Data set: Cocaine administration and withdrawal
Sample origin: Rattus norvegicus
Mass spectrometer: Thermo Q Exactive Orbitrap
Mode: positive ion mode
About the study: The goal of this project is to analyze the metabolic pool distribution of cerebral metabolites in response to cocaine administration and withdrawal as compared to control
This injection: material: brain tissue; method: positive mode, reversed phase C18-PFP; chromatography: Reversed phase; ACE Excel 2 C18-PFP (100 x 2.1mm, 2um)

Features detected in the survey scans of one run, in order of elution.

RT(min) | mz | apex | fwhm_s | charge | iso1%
6.25 | 101.2 | 9.5e4 | 4 | - | -
6.25 | 314.0 | 6.0e4 | 4 | - | -
6.25 | 297.0 | 5.4e4 | 7 | - | -
6.25 | 667.3 | 5.3e4 | 13 | - | -
6.25 | 312.8 | 4.0e4 | 5 | - | -
6.26 | 253.0 | 4.1e4 | 7 | - | -
6.26 | 266.0 | 3.5e4 | 11 | - | -
6.26 | 267.0 | 3.2e4 | 6 | - | -
6.26 | 310.9 | 2.8e4 | 10 | - | -
6.26 | 204.2 | 1.0e5 | 9 | - | -
6.26 | 278.9 | 3.8e4 | 13 | - | -
6.26 | 320.0 | 3.7e4 | 6 | - | -
6.26 | 250.1 | 3.3e4 | 10 | - | -
6.26 | 322.1 | 3.0e4 | 3 | - | -
6.27 | 172.3 | 1.3e5 | 3 | - | -
6.27 | 167.0 | 1.2e5 | 10 | - | -
6.27 | 105.1 | 6.8e4 | 2 | - | -
6.27 | 318.8 | 6.6e4 | 3 | - | -
6.27 | 211.8 | 6.3e4 | 4 | - | -
6.27 | 328.8 | 5.4e4 | 4 | - | -
6.27 | 320.8 | 5.3e4 | 5 | - | -
6.27 | 202.0 | 5.1e4 | 35 | - | -
6.27 | 326.8 | 4.9e4 | 6 | - | -
6.27 | 450.1 | 3.9e4 | 5 | - | -
6.27 | 276.9 | 3.9e4 | 6 | - | -
6.27 | 286.9 | 3.3e4 | 16 | - | -
6.27 | 302.8 | 3.3e4 | 6 | - | -
6.27 | 408.1 | 3.2e4 | 2 | - | -
6.27 | 437.5 | 3.0e4 | 5 | - | -
6.27 | 239.0 | 2.8e4 | 9 | - | -
6.28 | 174.1 | 6.8e4 | 6 | - | -
6.28 | 524.2 | 5.0e4 | 3 | 1 | 50
6.28 | 306.0 | 3.3e4 | 9 | - | -
6.28 | 268.0 | 3.1e4 | 15 | - | -
6.28 | 219.0 | 3.0e4 | 15 | - | -
6.28 | 300.9 | 3.4e4 | 5 | - | -
6.29 | 303.9 | 3.8e4 | 4 | - | -
6.29 | 281.9 | 3.3e4 | 4 | - | -
6.30 | 295.8 | 7.3e4 | 5 | - | -
6.30 | 166.1 | 5.9e4 | 18 | - | -
6.30 | 223.1 | 5.6e4 | 18 | - | -
6.30 | 220.1 | 4.8e4 | 14 | - | -
6.30 | 179.1 | 3.8e4 | 44 | - | -
6.30 | 281.1 | 3.6e4 | 14 | - | -
6.30 | 123.2 | 3.4e4 | 14 | - | -
6.30 | 216.2 | 3.4e4 | 16 | - | -
6.30 | 292.9 | 3.2e4 | 8 | - | -
6.30 | 280.0 | 3.1e4 | 10 | - | -
6.31 | 297.8 | 3.6e4 | 7 | - | -
6.31 | 252.1 | 3.1e4 | 15 | - | -
6.31 | 294.9 | 8.9e4 | 5 | - | -
6.31 | 221.2 | 3.1e4 | 7 | - | -
6.32 | 194.0 | 1.3e5 | 11 | - | -
6.32 | 293.9 | 3.1e4 | 10 | - | -
6.32 | 391.1 | 3.0e4 | 2 | - | -
6.33 | 308.9 | 3.8e4 | 12 | - | -
6.35 | 95.6 | 8.5e4 | 3 | - | -
6.39 | 210.8 | 5.3e4 | 25 | - | -
6.53 | 96.1 | 9.2e4 | 4 | - | -
6.56 | 95.6 | 4.6e4 | 3 | - | -
